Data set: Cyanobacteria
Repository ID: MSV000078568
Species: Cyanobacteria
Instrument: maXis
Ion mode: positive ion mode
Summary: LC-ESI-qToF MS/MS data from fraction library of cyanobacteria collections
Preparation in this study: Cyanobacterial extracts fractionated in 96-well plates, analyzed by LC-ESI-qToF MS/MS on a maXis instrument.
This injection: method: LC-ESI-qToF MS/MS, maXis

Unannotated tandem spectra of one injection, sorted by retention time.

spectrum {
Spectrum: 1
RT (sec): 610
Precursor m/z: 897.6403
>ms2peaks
m/z:897.628 abundance:100
m/z:894.798 abundance:7
m/z:764.559 abundance:8
m/z:763.563 abundance:8
m/z:662.468 abundance:7
m/z:468.544 abundance:7
m/z:387.320 abundance:8
m/z:321.124 abundance:6
m/z:226.955 abundance:7
m/z:184.073 abundance:10
}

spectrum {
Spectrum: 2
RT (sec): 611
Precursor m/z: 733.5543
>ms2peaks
m/z:733.545 abundance:100
m/z:731.464 abundance:2
m/z:730.549 abundance:2
m/z:729.471 abundance:2
m/z:720.563 abundance:2
m/z:522.601 abundance:2
m/z:498.344 abundance:2
m/z:484.395 abundance:2
m/z:474.379 abundance:2
m/z:395.285 abundance:2
}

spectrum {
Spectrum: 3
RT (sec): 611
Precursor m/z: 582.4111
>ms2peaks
m/z:579.930 abundance:99
m/z:579.489 abundance:100
m/z:579.351 abundance:44
m/z:548.844 abundance:42
m/z:548.348 abundance:50
m/z:521.181 abundance:46
m/z:401.926 abundance:49
m/z:400.933 abundance:49
m/z:371.255 abundance:54
m/z:226.955 abundance:65
}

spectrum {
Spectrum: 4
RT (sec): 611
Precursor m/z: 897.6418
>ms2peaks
m/z:894.566 abundance:81
m/z:799.038 abundance:67
m/z:779.542 abundance:77
m/z:764.554 abundance:84
m/z:763.595 abundance:64
m/z:729.117 abundance:66
m/z:523.607 abundance:70
m/z:362.920 abundance:100
m/z:278.242 abundance:67
m/z:235.138 abundance:67
}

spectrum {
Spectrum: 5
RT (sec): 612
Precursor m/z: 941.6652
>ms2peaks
m/z:941.657 abundance:100
m/z:875.453 abundance:7
m/z:771.335 abundance:8
m/z:706.299 abundance:7
m/z:575.396 abundance:10
m/z:522.595 abundance:15
m/z:466.534 abundance:31
m/z:362.928 abundance:10
m/z:226.952 abundance:19
m/z:158.964 abundance:10
}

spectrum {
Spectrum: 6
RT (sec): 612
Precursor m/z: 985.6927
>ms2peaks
m/z:985.679 abundance:100
m/z:891.537 abundance:10
m/z:874.606 abundance:9
m/z:560.448 abundance:8
m/z:523.592 abundance:9
m/z:506.771 abundance:8
m/z:373.175 abundance:9
m/z:320.856 abundance:9
m/z:276.049 abundance:9
m/z:226.954 abundance:13
}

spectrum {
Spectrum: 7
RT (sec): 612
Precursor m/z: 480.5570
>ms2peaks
m/z:478.998 abundance:56
m/z:478.537 abundance:100
m/z:413.259 abundance:97
m/z:406.831 abundance:58
m/z:396.185 abundance:58
m/z:347.375 abundance:51
m/z:338.714 abundance:62
m/z:256.302 abundance:50
m/z:231.003 abundance:57
m/z:183.215 abundance:51
}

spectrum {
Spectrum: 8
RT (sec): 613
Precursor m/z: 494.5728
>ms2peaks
m/z:492.546 abundance:100
m/z:451.223 abundance:36
m/z:426.438 abundance:33
m/z:387.773 abundance:38
m/z:350.874 abundance:38
m/z:270.310 abundance:70
m/z:242.285 abundance:49
m/z:226.949 abundance:76
m/z:208.895 abundance:44
m/z:118.118 abundance:33
}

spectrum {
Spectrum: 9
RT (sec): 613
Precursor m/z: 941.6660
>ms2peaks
m/z:941.655 abundance:100
m/z:818.585 abundance:5
m/z:571.326 abundance:6
m/z:522.597 abundance:7
m/z:466.537 abundance:6
m/z:430.914 abundance:6
m/z:403.263 abundance:6
m/z:362.908 abundance:6
m/z:226.950 abundance:7
m/z:190.123 abundance:6
}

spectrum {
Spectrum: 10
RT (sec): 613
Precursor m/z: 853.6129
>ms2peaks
m/z:853.601 abundance:100
m/z:851.559 abundance:7
m/z:788.562 abundance:9
m/z:722.565 abundance:6
m/z:611.460 abundance:6
m/z:476.400 abundance:6
m/z:474.386 abundance:6
m/z:466.535 abundance:6
m/z:430.919 abundance:9
m/z:410.299 abundance:6
}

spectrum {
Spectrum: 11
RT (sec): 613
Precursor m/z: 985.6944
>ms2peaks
m/z:983.475 abundance:39
m/z:781.805 abundance:46
m/z:740.981 abundance:37
m/z:462.328 abundance:38
m/z:331.291 abundance:39
m/z:308.895 abundance:62
m/z:288.913 abundance:39
m/z:236.144 abundance:38
m/z:228.952 abundance:37
m/z:226.952 abundance:100
}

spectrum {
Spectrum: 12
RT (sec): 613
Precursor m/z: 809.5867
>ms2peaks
m/z:809.575 abundance:100
m/z:807.531 abundance:7
m/z:806.607 abundance:10
m/z:799.076 abundance:7
m/z:792.558 abundance:7
m/z:474.375 abundance:6
m/z:236.143 abundance:7
m/z:226.953 abundance:11
m/z:184.071 abundance:9
m/z:146.115 abundance:7
}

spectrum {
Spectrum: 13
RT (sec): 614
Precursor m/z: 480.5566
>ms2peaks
m/z:480.550 abundance:100
m/z:352.812 abundance:3
m/z:343.931 abundance:3
m/z:245.207 abundance:3
m/z:228.268 abundance:5
m/z:201.086 abundance:3
m/z:200.116 abundance:3
m/z:176.165 abundance:4
m/z:141.017 abundance:3
m/z:131.087 abundance:3
}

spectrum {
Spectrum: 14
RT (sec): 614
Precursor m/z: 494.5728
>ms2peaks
m/z:494.566 abundance:100
m/z:492.551 abundance:8
m/z:462.307 abundance:4
m/z:460.823 abundance:4
m/z:441.984 abundance:3
m/z:344.238 abundance:3
m/z:226.952 abundance:3
m/z:158.964 abundance:4
m/z:153.157 abundance:3
m/z:97.099 abundance:3
}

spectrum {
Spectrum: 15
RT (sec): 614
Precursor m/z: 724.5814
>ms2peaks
m/z:724.571 abundance:100
m/z:722.551 abundance:21
m/z:721.534 abundance:12
m/z:709.586 abundance:13
m/z:708.573 abundance:25
m/z:704.587 abundance:15
m/z:486.346 abundance:33
m/z:474.381 abundance:36
m/z:468.332 abundance:11
m/z:236.149 abundance:28
}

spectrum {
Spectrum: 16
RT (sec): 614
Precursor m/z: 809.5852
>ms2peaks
m/z:809.575 abundance:100
m/z:807.600 abundance:15
m/z:807.536 abundance:13
m/z:806.597 abundance:11
m/z:805.591 abundance:10
m/z:653.484 abundance:10
m/z:570.418 abundance:9
m/z:460.400 abundance:9
m/z:305.173 abundance:12
m/z:226.951 abundance:17
}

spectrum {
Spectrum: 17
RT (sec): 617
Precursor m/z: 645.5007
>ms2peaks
m/z:643.560 abundance:92
m/z:643.502 abundance:65
m/z:643.228 abundance:73
m/z:643.091 abundance:56
m/z:642.498 abundance:54
m/z:630.336 abundance:54
m/z:362.928 abundance:79
m/z:325.265 abundance:51
m/z:308.150 abundance:75
m/z:226.951 abundance:100
}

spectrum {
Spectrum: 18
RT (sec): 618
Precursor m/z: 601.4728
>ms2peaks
m/z:585.444 abundance:75
m/z:529.468 abundance:69
m/z:319.228 abundance:75
m/z:288.114 abundance:67
m/z:286.188 abundance:77
m/z:227.961 abundance:89
m/z:193.926 abundance:100
m/z:173.019 abundance:83
m/z:145.087 abundance:70
m/z:124.076 abundance:81
}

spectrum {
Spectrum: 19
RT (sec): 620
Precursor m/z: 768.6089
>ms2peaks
m/z:768.598 abundance:100
m/z:766.577 abundance:50
m/z:765.551 abundance:22
m/z:751.591 abundance:34
m/z:750.588 abundance:61
m/z:749.579 abundance:23
m/z:748.573 abundance:34
m/z:734.591 abundance:19
m/z:474.380 abundance:57
m/z:236.150 abundance:43
}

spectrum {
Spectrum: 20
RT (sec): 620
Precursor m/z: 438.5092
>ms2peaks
m/z:438.504 abundance:100
m/z:430.801 abundance:8
m/z:418.266 abundance:6
m/z:371.168 abundance:6
m/z:360.332 abundance:6
m/z:337.799 abundance:6
m/z:296.330 abundance:6
m/z:242.919 abundance:7
m/z:198.044 abundance:8
m/z:186.217 abundance:6
}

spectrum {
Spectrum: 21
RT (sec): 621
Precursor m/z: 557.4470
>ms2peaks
m/z:557.439 abundance:100
m/z:555.549 abundance:8
m/z:555.204 abundance:7
m/z:554.883 abundance:13
m/z:554.848 abundance:7
m/z:554.378 abundance:8
m/z:481.295 abundance:7
m/z:424.024 abundance:8
m/z:401.721 abundance:7
m/z:115.075 abundance:7
}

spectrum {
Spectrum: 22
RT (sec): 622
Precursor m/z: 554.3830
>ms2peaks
m/z:552.617 abundance:87
m/z:551.627 abundance:56
m/z:551.545 abundance:60
m/z:551.348 abundance:59
m/z:551.260 abundance:100
m/z:540.413 abundance:43
m/z:519.324 abundance:41
m/z:508.551 abundance:45
m/z:420.889 abundance:50
m/z:183.174 abundance:40
}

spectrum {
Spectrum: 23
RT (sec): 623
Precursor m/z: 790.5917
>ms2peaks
m/z:788.561 abundance:81
m/z:775.590 abundance:78
m/z:774.582 abundance:100
m/z:758.588 abundance:29
m/z:704.514 abundance:41
m/z:702.494 abundance:43
m/z:615.421 abundance:67
m/z:475.384 abundance:30
m/z:474.379 abundance:86
m/z:236.150 abundance:40
}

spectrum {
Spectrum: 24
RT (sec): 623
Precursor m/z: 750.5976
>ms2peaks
m/z:748.571 abundance:24
m/z:735.594 abundance:47
m/z:734.594 abundance:100
m/z:733.582 abundance:29
m/z:732.573 abundance:57
m/z:496.359 abundance:24
m/z:494.349 abundance:24
m/z:475.386 abundance:22
m/z:474.379 abundance:77
m/z:236.150 abundance:36
}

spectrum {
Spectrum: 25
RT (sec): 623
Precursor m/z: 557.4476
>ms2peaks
m/z:555.873 abundance:61
m/z:555.373 abundance:71
m/z:554.872 abundance:100
m/z:554.378 abundance:62
m/z:436.391 abundance:47
m/z:415.175 abundance:46
m/z:353.092 abundance:47
m/z:288.932 abundance:43
m/z:213.118 abundance:47
m/z:111.117 abundance:43
}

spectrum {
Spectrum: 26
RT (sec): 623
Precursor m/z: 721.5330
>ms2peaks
m/z:719.806 abundance:24
m/z:718.497 abundance:17
m/z:708.580 abundance:40
m/z:706.564 abundance:24
m/z:670.607 abundance:19
m/z:654.477 abundance:27
m/z:486.339 abundance:37
m/z:474.381 abundance:100
m/z:409.207 abundance:18
m/z:236.147 abundance:60
}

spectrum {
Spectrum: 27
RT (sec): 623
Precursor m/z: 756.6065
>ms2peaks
m/z:756.606 abundance:28
m/z:754.605 abundance:17
m/z:753.605 abundance:28
m/z:752.607 abundance:31
m/z:737.599 abundance:24
m/z:735.597 abundance:94
m/z:734.589 abundance:100
m/z:497.357 abundance:22
m/z:474.377 abundance:67
m/z:236.149 abundance:63
}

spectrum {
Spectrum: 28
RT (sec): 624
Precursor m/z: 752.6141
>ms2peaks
m/z:752.603 abundance:65
m/z:750.587 abundance:55
m/z:736.603 abundance:26
m/z:735.599 abundance:56
m/z:734.594 abundance:100
m/z:733.582 abundance:23
m/z:732.578 abundance:67
m/z:475.382 abundance:16
m/z:474.379 abundance:47
m/z:236.148 abundance:20
}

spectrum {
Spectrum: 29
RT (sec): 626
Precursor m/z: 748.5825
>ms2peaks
m/z:746.839 abundance:10
m/z:735.597 abundance:23
m/z:734.592 abundance:100
m/z:733.579 abundance:14
m/z:732.580 abundance:34
m/z:661.497 abundance:11
m/z:496.363 abundance:16
m/z:475.382 abundance:17
m/z:474.379 abundance:63
m/z:236.149 abundance:38
}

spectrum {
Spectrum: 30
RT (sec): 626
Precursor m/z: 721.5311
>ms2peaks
m/z:721.522 abundance:100
m/z:718.816 abundance:27
m/z:706.573 abundance:10
m/z:685.434 abundance:20
m/z:654.539 abundance:11
m/z:653.533 abundance:42
m/z:486.341 abundance:11
m/z:474.381 abundance:28
m/z:447.894 abundance:14
m/z:236.145 abundance:21
}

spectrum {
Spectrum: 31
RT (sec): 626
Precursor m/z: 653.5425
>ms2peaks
m/z:651.417 abundance:73
m/z:549.729 abundance:84
m/z:518.803 abundance:68
m/z:391.186 abundance:65
m/z:304.216 abundance:66
m/z:301.708 abundance:78
m/z:233.192 abundance:69
m/z:226.949 abundance:87
m/z:199.062 abundance:64
m/z:158.963 abundance:100
}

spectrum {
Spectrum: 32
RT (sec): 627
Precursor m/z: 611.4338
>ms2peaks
m/z:611.426 abundance:100
m/z:609.511 abundance:11
m/z:609.444 abundance:15
m/z:609.357 abundance:12
m/z:608.948 abundance:12
m/z:608.751 abundance:12
m/z:336.940 abundance:12
m/z:226.951 abundance:17
m/z:184.983 abundance:13
m/z:132.982 abundance:10
}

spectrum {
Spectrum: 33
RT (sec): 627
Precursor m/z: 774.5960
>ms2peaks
m/z:774.585 abundance:100
m/z:772.569 abundance:34
m/z:770.603 abundance:22
m/z:759.597 abundance:26
m/z:758.590 abundance:37
m/z:688.520 abundance:28
m/z:687.520 abundance:37
m/z:474.379 abundance:29
m/z:236.149 abundance:16
m/z:226.952 abundance:17
}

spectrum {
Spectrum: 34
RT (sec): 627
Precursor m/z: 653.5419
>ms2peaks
m/z:653.533 abundance:100
m/z:651.395 abundance:5
m/z:651.222 abundance:5
m/z:650.613 abundance:5
m/z:650.559 abundance:5
m/z:650.463 abundance:5
m/z:633.416 abundance:5
m/z:628.391 abundance:6
m/z:551.420 abundance:5
m/z:503.327 abundance:5
}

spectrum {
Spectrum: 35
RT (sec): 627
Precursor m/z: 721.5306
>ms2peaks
m/z:721.522 abundance:100
m/z:718.821 abundance:8
m/z:655.521 abundance:12
m/z:653.533 abundance:43
m/z:549.315 abundance:10
m/z:494.561 abundance:9
m/z:474.378 abundance:15
m/z:468.331 abundance:7
m/z:365.260 abundance:8
m/z:236.147 abundance:15
}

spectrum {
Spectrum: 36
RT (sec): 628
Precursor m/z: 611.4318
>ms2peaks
m/z:611.424 abundance:100
m/z:609.451 abundance:8
m/z:609.072 abundance:5
m/z:608.942 abundance:5
m/z:608.418 abundance:7
m/z:604.037 abundance:6
m/z:576.398 abundance:12
m/z:472.894 abundance:7
m/z:243.176 abundance:6
m/z:173.154 abundance:5
}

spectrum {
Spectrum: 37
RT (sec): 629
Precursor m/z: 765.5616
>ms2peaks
m/z:750.584 abundance:56
m/z:734.591 abundance:33
m/z:732.575 abundance:37
m/z:640.474 abundance:85
m/z:598.430 abundance:68
m/z:475.381 abundance:39
m/z:474.377 abundance:100
m/z:456.367 abundance:26
m/z:236.149 abundance:75
m/z:226.951 abundance:28
}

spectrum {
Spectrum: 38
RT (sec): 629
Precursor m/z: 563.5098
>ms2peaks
m/z:561.399 abundance:82
m/z:545.411 abundance:37
m/z:528.177 abundance:29
m/z:491.357 abundance:29
m/z:489.259 abundance:29
m/z:430.911 abundance:44
m/z:362.921 abundance:58
m/z:276.187 abundance:28
m/z:226.950 abundance:100
m/z:158.963 abundance:44
}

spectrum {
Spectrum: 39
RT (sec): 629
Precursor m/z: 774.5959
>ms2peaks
m/z:772.614 abundance:20
m/z:772.564 abundance:31
m/z:771.603 abundance:28
m/z:771.462 abundance:19
m/z:759.595 abundance:34
m/z:758.590 abundance:100
m/z:688.511 abundance:27
m/z:687.512 abundance:65
m/z:502.349 abundance:18
m/z:474.377 abundance:44
}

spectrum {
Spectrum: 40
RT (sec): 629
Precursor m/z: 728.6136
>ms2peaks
m/z:726.580 abundance:61
m/z:724.569 abundance:40
m/z:708.573 abundance:59
m/z:694.594 abundance:58
m/z:685.435 abundance:47
m/z:654.526 abundance:41
m/z:474.382 abundance:55
m/z:461.401 abundance:46
m/z:460.396 abundance:100
m/z:446.380 abundance:54
}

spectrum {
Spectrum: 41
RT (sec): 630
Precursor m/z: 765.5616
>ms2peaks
m/z:750.584 abundance:31
m/z:734.587 abundance:24
m/z:641.481 abundance:18
m/z:640.477 abundance:53
m/z:598.433 abundance:25
m/z:475.379 abundance:26
m/z:474.377 abundance:100
m/z:446.384 abundance:23
m/z:402.245 abundance:27
m/z:236.149 abundance:49
}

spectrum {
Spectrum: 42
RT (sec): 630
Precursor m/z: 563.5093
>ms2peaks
m/z:561.495 abundance:66
m/z:561.462 abundance:46
m/z:561.407 abundance:66
m/z:561.251 abundance:50
m/z:431.923 abundance:40
m/z:430.915 abundance:96
m/z:362.925 abundance:97
m/z:226.953 abundance:100
m/z:173.084 abundance:42
m/z:158.963 abundance:57
}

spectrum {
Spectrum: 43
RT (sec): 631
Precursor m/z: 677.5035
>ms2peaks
m/z:675.876 abundance:74
m/z:675.542 abundance:91
m/z:675.456 abundance:87
m/z:674.496 abundance:84
m/z:643.408 abundance:73
m/z:438.498 abundance:96
m/z:432.685 abundance:74
m/z:226.952 abundance:100
m/z:200.957 abundance:78
m/z:158.981 abundance:81
}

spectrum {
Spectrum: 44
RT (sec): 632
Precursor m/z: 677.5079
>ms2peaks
m/z:675.475 abundance:100
m/z:611.444 abundance:49
m/z:340.361 abundance:85
m/z:288.959 abundance:46
m/z:273.258 abundance:54
m/z:265.245 abundance:47
m/z:259.116 abundance:58
m/z:226.945 abundance:76
m/z:158.963 abundance:47
m/z:121.073 abundance:60
}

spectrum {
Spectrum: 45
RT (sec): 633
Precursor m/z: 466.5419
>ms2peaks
m/z:466.536 abundance:100
m/z:463.788 abundance:5
m/z:451.445 abundance:5
m/z:412.329 abundance:6
m/z:347.286 abundance:5
m/z:242.277 abundance:7
m/z:231.194 abundance:5
m/z:228.957 abundance:5
m/z:211.081 abundance:5
m/z:184.891 abundance:5
}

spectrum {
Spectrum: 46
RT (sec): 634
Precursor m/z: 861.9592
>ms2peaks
m/z:796.567 abundance:5
m/z:735.530 abundance:6
m/z:654.536 abundance:8
m/z:572.435 abundance:4
m/z:524.604 abundance:10
m/z:523.603 abundance:38
m/z:522.596 abundance:100
m/z:228.057 abundance:5
m/z:226.949 abundance:7
m/z:197.095 abundance:4
}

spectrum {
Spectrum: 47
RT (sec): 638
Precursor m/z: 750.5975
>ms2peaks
m/z:748.568 abundance:100
m/z:747.848 abundance:28
m/z:735.592 abundance:33
m/z:734.589 abundance:84
m/z:732.579 abundance:46
m/z:730.604 abundance:37
m/z:709.381 abundance:30
m/z:475.381 abundance:43
m/z:474.377 abundance:89
m/z:236.148 abundance:55
}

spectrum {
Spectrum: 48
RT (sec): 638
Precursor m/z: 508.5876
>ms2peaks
m/z:506.565 abundance:100
m/z:505.413 abundance:77
m/z:505.340 abundance:56
m/z:441.292 abundance:89
m/z:414.784 abundance:50
m/z:340.348 abundance:51
m/z:267.026 abundance:54
m/z:256.262 abundance:64
m/z:125.135 abundance:59
m/z:102.105 abundance:50
}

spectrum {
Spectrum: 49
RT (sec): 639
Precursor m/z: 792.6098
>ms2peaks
m/z:790.575 abundance:79
m/z:776.601 abundance:40
m/z:775.595 abundance:57
m/z:774.589 abundance:100
m/z:759.601 abundance:29
m/z:758.594 abundance:25
m/z:653.532 abundance:48
m/z:536.367 abundance:29
m/z:474.379 abundance:32
m/z:236.148 abundance:37
}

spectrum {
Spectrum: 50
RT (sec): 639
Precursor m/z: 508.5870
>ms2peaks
m/z:508.581 abundance:100
m/z:506.569 abundance:7
m/z:506.464 abundance:8
m/z:505.468 abundance:7
m/z:490.780 abundance:6
m/z:285.295 abundance:7
m/z:284.293 abundance:9
m/z:256.262 abundance:14
m/z:226.951 abundance:10
m/z:135.118 abundance:6
}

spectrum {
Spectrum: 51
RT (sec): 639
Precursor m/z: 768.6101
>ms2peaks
m/z:768.599 abundance:100
m/z:765.552 abundance:70
m/z:764.590 abundance:35
m/z:750.592 abundance:41
m/z:685.509 abundance:30
m/z:640.476 abundance:29
m/z:474.381 abundance:51
m/z:446.385 abundance:26
m/z:236.148 abundance:57
m/z:226.952 abundance:50
}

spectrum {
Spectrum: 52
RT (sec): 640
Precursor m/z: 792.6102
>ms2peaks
m/z:792.600 abundance:100
m/z:790.579 abundance:29
m/z:789.552 abundance:20
m/z:776.599 abundance:22
m/z:775.594 abundance:41
m/z:774.588 abundance:64
m/z:758.594 abundance:31
m/z:653.535 abundance:17
m/z:474.383 abundance:23
m/z:236.151 abundance:57
}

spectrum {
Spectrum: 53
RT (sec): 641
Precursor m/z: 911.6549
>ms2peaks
m/z:911.646 abundance:47
m/z:909.640 abundance:15
m/z:559.295 abundance:14
m/z:523.608 abundance:17
m/z:522.598 abundance:29
m/z:495.566 abundance:19
m/z:494.566 abundance:100
m/z:362.944 abundance:16
m/z:226.953 abundance:29
m/z:185.051 abundance:12
}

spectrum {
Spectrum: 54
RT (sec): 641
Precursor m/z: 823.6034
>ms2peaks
m/z:823.595 abundance:100
m/z:821.635 abundance:29
m/z:821.572 abundance:24
m/z:820.640 abundance:21
m/z:724.541 abundance:14
m/z:547.400 abundance:15
m/z:538.322 abundance:18
m/z:474.370 abundance:14
m/z:353.321 abundance:15
m/z:184.075 abundance:28
}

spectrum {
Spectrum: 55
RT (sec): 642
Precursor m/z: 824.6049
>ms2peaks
m/z:822.599 abundance:75
m/z:821.594 abundance:52
m/z:821.574 abundance:47
m/z:820.627 abundance:61
m/z:793.613 abundance:33
m/z:680.531 abundance:34
m/z:478.308 abundance:32
m/z:293.182 abundance:44
m/z:252.878 abundance:32
m/z:226.949 abundance:100
}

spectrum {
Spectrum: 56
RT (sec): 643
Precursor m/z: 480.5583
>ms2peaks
m/z:478.795 abundance:44
m/z:477.433 abundance:42
m/z:477.391 abundance:67
m/z:442.296 abundance:82
m/z:441.293 abundance:100
m/z:337.805 abundance:51
m/z:242.281 abundance:52
m/z:226.953 abundance:46
m/z:225.094 abundance:46
m/z:135.053 abundance:42
}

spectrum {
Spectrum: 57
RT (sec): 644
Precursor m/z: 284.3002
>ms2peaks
m/z:261.897 abundance:68
m/z:239.158 abundance:64
m/z:217.084 abundance:70
m/z:177.161 abundance:89
m/z:171.087 abundance:100
m/z:151.127 abundance:96
m/z:97.100 abundance:71
}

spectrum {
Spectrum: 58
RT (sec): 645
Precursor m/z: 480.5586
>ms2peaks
m/z:477.759 abundance:45
m/z:460.288 abundance:43
m/z:445.285 abundance:45
m/z:442.303 abundance:75
m/z:441.296 abundance:100
m/z:256.301 abundance:41
m/z:241.274 abundance:44
m/z:227.108 abundance:44
m/z:226.952 abundance:64
m/z:106.953 abundance:41
}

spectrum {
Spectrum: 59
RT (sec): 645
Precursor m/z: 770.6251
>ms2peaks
m/z:752.602 abundance:78
m/z:736.605 abundance:73
m/z:685.506 abundance:53
m/z:528.390 abundance:59
m/z:475.381 abundance:52
m/z:474.376 abundance:100
m/z:456.366 abundance:59
m/z:430.917 abundance:68
m/z:236.152 abundance:69
m/z:226.951 abundance:85
}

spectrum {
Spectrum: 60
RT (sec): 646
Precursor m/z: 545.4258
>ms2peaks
m/z:543.385 abundance:100
m/z:527.669 abundance:87
m/z:517.429 abundance:76
m/z:511.372 abundance:95
m/z:502.125 abundance:97
m/z:431.246 abundance:76
m/z:358.259 abundance:73
m/z:226.949 abundance:73
m/z:217.125 abundance:73
m/z:98.097 abundance:84
}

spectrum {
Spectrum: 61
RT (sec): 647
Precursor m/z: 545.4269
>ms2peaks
m/z:543.450 abundance:100
m/z:542.506 abundance:85
m/z:518.316 abundance:78
m/z:495.462 abundance:65
m/z:453.189 abundance:71
m/z:423.380 abundance:66
m/z:315.208 abundance:84
m/z:202.108 abundance:69
m/z:154.111 abundance:69
m/z:100.088 abundance:76
}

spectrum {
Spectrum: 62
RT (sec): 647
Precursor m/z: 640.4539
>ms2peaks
m/z:638.496 abundance:100
m/z:637.911 abundance:52
m/z:637.468 abundance:62
m/z:507.147 abundance:54
m/z:506.316 abundance:73
m/z:427.653 abundance:53
m/z:312.866 abundance:52
m/z:283.264 abundance:78
m/z:226.948 abundance:98
m/z:142.945 abundance:57
}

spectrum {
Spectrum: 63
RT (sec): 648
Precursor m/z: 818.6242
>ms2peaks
m/z:818.613 abundance:100
m/z:816.602 abundance:32
m/z:815.525 abundance:26
m/z:814.581 abundance:17
m/z:632.460 abundance:18
m/z:576.387 abundance:18
m/z:560.355 abundance:20
m/z:517.353 abundance:20
m/z:494.567 abundance:18
m/z:464.313 abundance:18
}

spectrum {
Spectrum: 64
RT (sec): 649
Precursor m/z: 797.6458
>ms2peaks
m/z:794.602 abundance:58
m/z:793.598 abundance:75
m/z:779.623 abundance:64
m/z:778.615 abundance:100
m/z:777.603 abundance:46
m/z:763.624 abundance:48
m/z:762.620 abundance:55
m/z:554.404 abundance:65
m/z:500.393 abundance:60
m/z:236.149 abundance:80
}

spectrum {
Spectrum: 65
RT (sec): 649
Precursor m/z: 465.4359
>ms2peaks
m/z:463.779 abundance:85
m/z:463.283 abundance:66
m/z:442.115 abundance:50
m/z:394.936 abundance:45
m/z:377.189 abundance:35
m/z:351.835 abundance:37
m/z:258.968 abundance:36
m/z:239.142 abundance:42
m/z:226.950 abundance:100
m/z:158.966 abundance:42
}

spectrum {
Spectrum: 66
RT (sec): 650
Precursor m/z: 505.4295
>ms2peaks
m/z:505.426 abundance:100
m/z:502.505 abundance:51
m/z:301.064 abundance:47
m/z:287.107 abundance:56
m/z:284.147 abundance:48
m/z:256.296 abundance:56
m/z:256.261 abundance:55
m/z:199.094 abundance:50
m/z:188.103 abundance:50
m/z:109.104 abundance:48
}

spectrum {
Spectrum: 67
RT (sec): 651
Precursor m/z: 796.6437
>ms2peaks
m/z:794.606 abundance:66
m/z:793.599 abundance:100
m/z:792.597 abundance:50
m/z:779.624 abundance:52
m/z:778.620 abundance:94
m/z:762.622 abundance:62
m/z:554.404 abundance:36
m/z:514.375 abundance:38
m/z:500.396 abundance:48
m/z:236.149 abundance:64
}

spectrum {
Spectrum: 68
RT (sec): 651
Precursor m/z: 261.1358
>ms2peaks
m/z:259.286 abundance:84
m/z:259.141 abundance:100
m/z:259.113 abundance:67
m/z:242.149 abundance:91
m/z:219.103 abundance:93
m/z:215.136 abundance:89
m/z:194.938 abundance:96
m/z:181.988 abundance:80
m/z:152.948 abundance:96
m/z:122.100 abundance:84
}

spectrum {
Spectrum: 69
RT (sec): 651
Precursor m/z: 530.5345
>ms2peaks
m/z:530.528 abundance:100
m/z:528.537 abundance:10
m/z:528.504 abundance:11
m/z:528.349 abundance:12
m/z:527.485 abundance:9
m/z:494.352 abundance:9
m/z:254.160 abundance:18
m/z:253.154 abundance:65
m/z:226.951 abundance:37
m/z:158.963 abundance:12
}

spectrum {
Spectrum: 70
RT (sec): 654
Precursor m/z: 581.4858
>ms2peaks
m/z:579.621 abundance:47
m/z:578.485 abundance:55
m/z:546.882 abundance:41
m/z:514.790 abundance:40
m/z:430.916 abundance:44
m/z:374.933 abundance:46
m/z:226.952 abundance:100
m/z:158.963 abundance:51
m/z:131.086 abundance:39
m/z:105.070 abundance:40
}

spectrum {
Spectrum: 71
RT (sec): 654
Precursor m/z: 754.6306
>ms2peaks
m/z:754.619 abundance:100
m/z:751.593 abundance:25
m/z:750.589 abundance:20
m/z:737.611 abundance:29
m/z:736.608 abundance:83
m/z:711.389 abundance:21
m/z:498.379 abundance:31
m/z:474.378 abundance:74
m/z:456.364 abundance:21
m/z:236.151 abundance:58
}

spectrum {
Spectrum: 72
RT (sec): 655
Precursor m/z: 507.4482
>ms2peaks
m/z:505.505 abundance:37
m/z:505.423 abundance:100
m/z:439.148 abundance:36
m/z:270.325 abundance:40
m/z:256.255 abundance:49
}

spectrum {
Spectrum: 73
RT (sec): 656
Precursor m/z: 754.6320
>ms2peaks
m/z:751.588 abundance:20
m/z:739.557 abundance:15
m/z:737.609 abundance:48
m/z:736.611 abundance:100
m/z:499.385 abundance:15
m/z:498.379 abundance:63
m/z:474.383 abundance:53
m/z:456.367 abundance:21
m/z:236.151 abundance:29
m/z:226.949 abundance:21
}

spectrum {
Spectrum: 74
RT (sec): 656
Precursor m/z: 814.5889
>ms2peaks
m/z:814.578 abundance:100
m/z:810.642 abundance:38
m/z:731.535 abundance:91
m/z:717.517 abundance:31
m/z:716.512 abundance:52
m/z:629.437 abundance:55
m/z:617.425 abundance:30
m/z:282.129 abundance:29
m/z:226.952 abundance:42
m/z:184.073 abundance:31
}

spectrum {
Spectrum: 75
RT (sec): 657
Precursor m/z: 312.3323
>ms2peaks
m/z:310.310 abundance:100
m/z:294.300 abundance:35
m/z:280.199 abundance:39
m/z:214.101 abundance:42
m/z:213.208 abundance:43
m/z:209.104 abundance:37
m/z:189.999 abundance:36
m/z:143.031 abundance:35
m/z:116.993 abundance:45
m/z:107.966 abundance:44
}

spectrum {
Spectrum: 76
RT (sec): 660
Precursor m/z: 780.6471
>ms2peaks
m/z:778.612 abundance:27
m/z:764.630 abundance:29
m/z:763.629 abundance:66
m/z:762.622 abundance:100
m/z:760.603 abundance:28
m/z:501.395 abundance:28
m/z:500.395 abundance:73
m/z:498.379 abundance:82
m/z:460.400 abundance:28
m/z:236.149 abundance:28
}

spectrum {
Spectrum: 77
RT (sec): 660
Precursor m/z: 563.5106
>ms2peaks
m/z:561.402 abundance:24
m/z:560.421 abundance:31
m/z:520.570 abundance:34
m/z:509.007 abundance:24
m/z:430.913 abundance:83
m/z:419.254 abundance:28
m/z:362.926 abundance:88
m/z:295.031 abundance:27
m/z:226.951 abundance:100
m/z:158.965 abundance:39
}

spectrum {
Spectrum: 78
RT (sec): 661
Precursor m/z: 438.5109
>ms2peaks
m/z:436.484 abundance:63
m/z:382.304 abundance:60
m/z:373.175 abundance:61
m/z:369.036 abundance:66
m/z:350.992 abundance:73
m/z:282.686 abundance:64
m/z:270.992 abundance:61
m/z:242.285 abundance:100
m/z:160.980 abundance:57
m/z:102.089 abundance:58
}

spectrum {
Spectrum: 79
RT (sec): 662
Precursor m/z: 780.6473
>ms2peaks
m/z:778.617 abundance:32
m/z:763.623 abundance:77
m/z:762.625 abundance:100
m/z:760.606 abundance:27
m/z:744.617 abundance:17
m/z:500.396 abundance:49
m/z:498.377 abundance:79
m/z:460.396 abundance:27
m/z:236.149 abundance:21
m/z:162.115 abundance:18
}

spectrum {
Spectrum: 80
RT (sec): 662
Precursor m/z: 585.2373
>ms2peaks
m/z:583.516 abundance:55
m/z:582.903 abundance:95
m/z:582.521 abundance:49
m/z:582.412 abundance:97
m/z:581.512 abundance:49
m/z:550.249 abundance:100
m/z:526.205 abundance:52
m/z:490.236 abundance:75
m/z:236.151 abundance:43
m/z:226.950 abundance:61
}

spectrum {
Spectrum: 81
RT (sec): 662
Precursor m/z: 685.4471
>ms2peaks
m/z:685.437 abundance:100
m/z:683.571 abundance:11
m/z:683.434 abundance:28
m/z:682.555 abundance:20
m/z:666.605 abundance:12
m/z:647.492 abundance:11
m/z:522.597 abundance:18
m/z:447.339 abundance:23
m/z:226.947 abundance:16
m/z:200.076 abundance:11
}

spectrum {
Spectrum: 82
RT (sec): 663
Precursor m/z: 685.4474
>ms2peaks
m/z:685.440 abundance:100
m/z:683.554 abundance:17
m/z:683.433 abundance:40
m/z:682.564 abundance:15
m/z:681.544 abundance:10
m/z:494.567 abundance:9
m/z:467.695 abundance:10
m/z:241.199 abundance:9
m/z:174.938 abundance:9
m/z:158.966 abundance:16
}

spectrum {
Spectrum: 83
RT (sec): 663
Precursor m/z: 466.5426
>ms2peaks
m/z:464.280 abundance:64
m/z:463.773 abundance:58
m/z:463.287 abundance:87
m/z:403.333 abundance:51
m/z:312.015 abundance:63
m/z:290.286 abundance:51
m/z:230.162 abundance:55
m/z:229.978 abundance:70
m/z:226.946 abundance:100
m/z:82.984 abundance:58
}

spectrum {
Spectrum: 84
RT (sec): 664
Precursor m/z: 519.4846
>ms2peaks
m/z:519.478 abundance:100
m/z:517.463 abundance:2
m/z:270.316 abundance:4
}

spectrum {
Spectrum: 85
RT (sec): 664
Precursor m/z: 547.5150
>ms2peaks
m/z:545.547 abundance:100
m/z:545.470 abundance:64
m/z:545.414 abundance:99
m/z:545.379 abundance:57
m/z:544.514 abundance:62
m/z:439.251 abundance:56
m/z:425.226 abundance:51
m/z:226.954 abundance:59
m/z:192.990 abundance:60
m/z:142.942 abundance:84
}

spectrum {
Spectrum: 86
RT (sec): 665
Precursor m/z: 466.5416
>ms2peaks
m/z:466.535 abundance:100
m/z:464.791 abundance:6
m/z:464.513 abundance:7
m/z:434.526 abundance:7
m/z:410.298 abundance:6
m/z:399.284 abundance:6
m/z:352.811 abundance:7
m/z:257.089 abundance:6
m/z:242.285 abundance:10
m/z:197.157 abundance:8
}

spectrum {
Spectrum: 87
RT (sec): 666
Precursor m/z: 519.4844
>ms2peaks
m/z:517.455 abundance:67
m/z:517.367 abundance:20
m/z:270.314 abundance:100
}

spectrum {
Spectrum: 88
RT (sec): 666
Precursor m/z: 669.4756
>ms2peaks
m/z:669.468 abundance:100
m/z:667.461 abundance:22
m/z:667.357 abundance:16
m/z:666.621 abundance:15
m/z:666.511 abundance:15
m/z:519.466 abundance:11
m/z:430.908 abundance:19
m/z:362.928 abundance:15
m/z:242.977 abundance:11
m/z:226.951 abundance:34
}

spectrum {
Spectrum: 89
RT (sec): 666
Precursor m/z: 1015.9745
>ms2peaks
m/z:1012.363 abundance:5
m/z:524.607 abundance:4
m/z:523.598 abundance:16
m/z:522.597 abundance:33
m/z:521.477 abundance:15
m/z:520.479 abundance:29
m/z:519.475 abundance:100
m/z:518.455 abundance:4
m/z:494.575 abundance:4
m/z:265.958 abundance:4
}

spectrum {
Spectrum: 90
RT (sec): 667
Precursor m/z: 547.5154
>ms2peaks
m/z:547.508 abundance:100
m/z:545.497 abundance:13
m/z:545.380 abundance:17
m/z:544.501 abundance:11
m/z:511.327 abundance:10
m/z:472.775 abundance:12
m/z:284.293 abundance:10
m/z:226.956 abundance:10
m/z:142.941 abundance:15
m/z:138.147 abundance:10
}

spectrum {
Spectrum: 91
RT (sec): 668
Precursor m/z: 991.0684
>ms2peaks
m/z:986.714 abundance:6
m/z:523.602 abundance:5
m/z:522.591 abundance:7
m/z:519.480 abundance:6
m/z:498.907 abundance:5
m/z:496.575 abundance:13
m/z:495.567 abundance:47
m/z:494.566 abundance:100
m/z:226.952 abundance:10
m/z:158.962 abundance:6
}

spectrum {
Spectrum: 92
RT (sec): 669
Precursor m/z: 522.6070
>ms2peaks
m/z:522.600 abundance:100
m/z:520.481 abundance:23
m/z:519.477 abundance:27
m/z:270.316 abundance:2
}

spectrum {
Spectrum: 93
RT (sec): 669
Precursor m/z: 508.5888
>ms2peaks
m/z:506.562 abundance:100
m/z:441.293 abundance:38
m/z:405.921 abundance:35
m/z:371.174 abundance:35
m/z:298.340 abundance:38
m/z:283.284 abundance:38
m/z:256.315 abundance:48
m/z:239.251 abundance:51
m/z:173.122 abundance:37
m/z:157.051 abundance:40
}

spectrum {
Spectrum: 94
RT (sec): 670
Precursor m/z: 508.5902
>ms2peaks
m/z:506.564 abundance:100
m/z:438.234 abundance:71
m/z:435.385 abundance:85
m/z:349.939 abundance:78
m/z:298.357 abundance:75
m/z:262.107 abundance:71
m/z:256.298 abundance:78
m/z:256.263 abundance:68
m/z:226.260 abundance:66
m/z:168.133 abundance:78
}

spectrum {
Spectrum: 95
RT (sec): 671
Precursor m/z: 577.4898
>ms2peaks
m/z:575.511 abundance:97
m/z:575.455 abundance:77
m/z:574.307 abundance:70
m/z:492.546 abundance:100
m/z:476.421 abundance:62
m/z:439.147 abundance:60
m/z:402.128 abundance:70
m/z:307.103 abundance:59
m/z:306.901 abundance:59
m/z:111.042 abundance:57
}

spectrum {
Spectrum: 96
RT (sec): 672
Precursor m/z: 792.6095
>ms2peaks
m/z:790.573 abundance:53
m/z:777.597 abundance:19
m/z:762.634 abundance:20
m/z:576.393 abundance:21
m/z:575.392 abundance:100
m/z:500.404 abundance:20
m/z:494.564 abundance:20
m/z:430.285 abundance:18
m/z:236.151 abundance:18
m/z:226.956 abundance:35
}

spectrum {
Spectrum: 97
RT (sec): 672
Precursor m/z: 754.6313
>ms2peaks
m/z:752.600 abundance:60
m/z:737.608 abundance:54
m/z:736.609 abundance:100
m/z:711.381 abundance:29
m/z:710.388 abundance:30
m/z:514.374 abundance:23
m/z:498.380 abundance:30
m/z:475.382 abundance:37
m/z:474.378 abundance:73
m/z:456.373 abundance:23
}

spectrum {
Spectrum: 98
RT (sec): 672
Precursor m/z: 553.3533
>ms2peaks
m/z:551.349 abundance:5
m/z:550.631 abundance:12
m/z:550.422 abundance:5
m/z:515.279 abundance:4
m/z:499.285 abundance:6
m/z:498.282 abundance:35
m/z:497.278 abundance:100
m/z:442.217 abundance:8
m/z:441.217 abundance:12
m/z:142.937 abundance:4
}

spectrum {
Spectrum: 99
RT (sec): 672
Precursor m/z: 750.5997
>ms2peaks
m/z:747.528 abundance:34
m/z:736.605 abundance:48
m/z:710.385 abundance:31
m/z:709.380 abundance:100
m/z:515.373 abundance:33
m/z:498.379 abundance:47
m/z:494.563 abundance:48
m/z:475.381 abundance:30
m/z:474.378 abundance:77
m/z:236.153 abundance:55
}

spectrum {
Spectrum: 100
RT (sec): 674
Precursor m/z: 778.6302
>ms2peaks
m/z:776.593 abundance:100
m/z:775.582 abundance:44
m/z:774.591 abundance:36
m/z:762.613 abundance:62
m/z:761.607 abundance:46
m/z:689.533 abundance:68
m/z:688.519 abundance:36
m/z:500.393 abundance:39
m/z:494.561 abundance:37
m/z:236.149 abundance:55
}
